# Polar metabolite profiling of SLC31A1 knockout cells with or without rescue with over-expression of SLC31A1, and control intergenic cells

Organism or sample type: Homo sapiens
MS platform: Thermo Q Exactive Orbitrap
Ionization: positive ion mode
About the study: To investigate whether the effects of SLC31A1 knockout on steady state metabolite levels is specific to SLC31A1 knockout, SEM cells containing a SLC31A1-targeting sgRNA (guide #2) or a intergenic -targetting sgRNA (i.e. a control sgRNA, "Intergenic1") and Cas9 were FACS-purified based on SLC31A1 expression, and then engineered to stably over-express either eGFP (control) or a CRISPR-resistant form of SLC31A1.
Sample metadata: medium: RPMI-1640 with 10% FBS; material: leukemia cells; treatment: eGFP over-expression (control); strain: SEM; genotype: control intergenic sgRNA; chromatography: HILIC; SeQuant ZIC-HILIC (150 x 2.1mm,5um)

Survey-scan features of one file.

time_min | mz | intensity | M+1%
0.09 | 85.076 | 4.9e7 | -
0.78 | 85.076 | 6.2e7 | -
0.80 | 193.108 | 3.8e6 | -
0.80 | 168.113 | 3.4e6 | -
0.90 | 85.076 | 4.1e7 | -
0.95 | 85.076 | 7.5e7 | -
0.95 | 98.071 | 3.1e7 | -
1.24 | 85.076 | 7.5e7 | -
1.29 | 98.071 | 4.5e7 | -
1.29 | 73.076 | 2.8e7 | 4
1.29 | 126.102 | 2.3e7 | -
1.29 | 87.092 | 2.0e7 | -
1.29 | 101.107 | 1.6e7 | -
1.29 | 140.082 | 1.5e7 | 6
1.29 | 139.098 | 1.4e7 | 6
1.29 | 154.097 | 1.3e7 | 7
1.29 | 179.093 | 1.0e7 | 9
1.29 | 168.113 | 1.0e7 | -
1.29 | 155.093 | 9.1e6 | -
1.29 | 193.108 | 9.0e6 | -
1.29 | 181.108 | 7.7e6 | 10
1.29 | 167.093 | 7.5e6 | 9
1.29 | 177.113 | 7.3e6 | 9
1.29 | 138.066 | 7.2e6 | -
1.29 | 220.119 | 7.2e6 | -
1.29 | 169.108 | 7.1e6 | -
1.29 | 140.118 | 6.8e6 | -
1.29 | 152.082 | 6.7e6 | -
1.29 | 175.098 | 6.7e6 | -
1.29 | 128.082 | 6.7e6 | -
1.29 | 126.066 | 6.6e6 | -
1.29 | 208.119 | 6.5e6 | -
1.29 | 166.097 | 6.4e6 | -
1.29 | 148.087 | 6.0e6 | -
1.29 | 202.109 | 6.0e6 | -
1.29 | 194.104 | 6.0e6 | -
1.29 | 129.102 | 6.0e6 | -
1.29 | 207.124 | 5.7e6 | -
1.29 | 170.092 | 5.5e6 | -
1.29 | 165.077 | 5.5e6 | -
1.29 | 127.086 | 5.4e6 | -
1.29 | 183.124 | 5.4e6 | -
1.29 | 206.104 | 5.2e6 | -
1.29 | 232.119 | 5.1e6 | -
1.29 | 176.093 | 5.1e6 | -
1.29 | 205.108 | 4.9e6 | -
1.29 | 195.124 | 4.8e6 | -
1.29 | 197.103 | 4.8e6 | -
1.29 | 191.093 | 4.7e6 | -
1.29 | 144.113 | 4.7e6 | -
1.29 | 164.082 | 4.5e6 | -
1.29 | 152.118 | 4.4e6 | 4
1.29 | 234.135 | 4.4e6 | -
1.29 | 217.120 | 4.3e6 | -
1.29 | 156.077 | 4.3e6 | -
1.29 | 180.113 | 4.2e6 | -
1.29 | 209.103 | 4.2e6 | -
1.29 | 211.119 | 4.2e6 | -
1.29 | 218.104 | 4.1e6 | -
1.29 | 114.066 | 4.1e6 | -
1.29 | 139.086 | 4.0e6 | -
1.29 | 178.097 | 3.8e6 | -
1.29 | 125.107 | 3.8e6 | -
1.29 | 131.081 | 3.6e6 | -
1.29 | 222.135 | 3.6e6 | -
1.29 | 216.124 | 3.6e6 | -
1.29 | 182.092 | 3.6e6 | -
1.29 | 153.077 | 3.6e6 | -
1.29 | 223.119 | 3.6e6 | -
1.29 | 184.108 | 3.5e6 | -
1.29 | 195.088 | 3.4e6 | -
1.29 | 134.071 | 3.4e6 | -
1.29 | 259.130 | 3.4e6 | -
1.29 | 247.130 | 3.4e6 | -
1.29 | 141.077 | 3.3e6 | -
1.51 | 98.071 | 2.7e7 | -
1.59 | 627.535 | 8.7e6 | 43
1.67 | 391.284 | 7.7e6 | 26
1.69 | 760.585 | 2.1e8 | 47
1.69 | 786.600 | 1.3e8 | 49
1.69 | 788.615 | 8.6e7 | 45
1.69 | 732.554 | 8.2e7 | 44
1.69 | 758.569 | 5.6e7 | 48
1.69 | 808.585 | 4.9e7 | 48
1.69 | 810.600 | 4.9e7 | 50
1.69 | 784.585 | 3.0e7 | 45
1.69 | 782.569 | 2.8e7 | 50
1.69 | 834.600 | 2.7e7 | 48
1.69 | 806.569 | 2.5e7 | 54
1.69 | 832.585 | 2.3e7 | 51
1.69 | 706.538 | 1.8e7 | 42
1.69 | 836.614 | 1.3e7 | 45
1.69 | 774.600 | 1.1e7 | 47
1.69 | 746.606 | 1.1e7 | 42
1.69 | 768.553 | 1.1e7 | 48
1.69 | 772.585 | 1.0e7 | 51
1.69 | 744.554 | 1.0e7 | 47
1.69 | 730.538 | 9.1e6 | 46
1.69 | 814.631 | 8.4e6 | 54
1.69 | 780.554 | 8.3e6 | 54
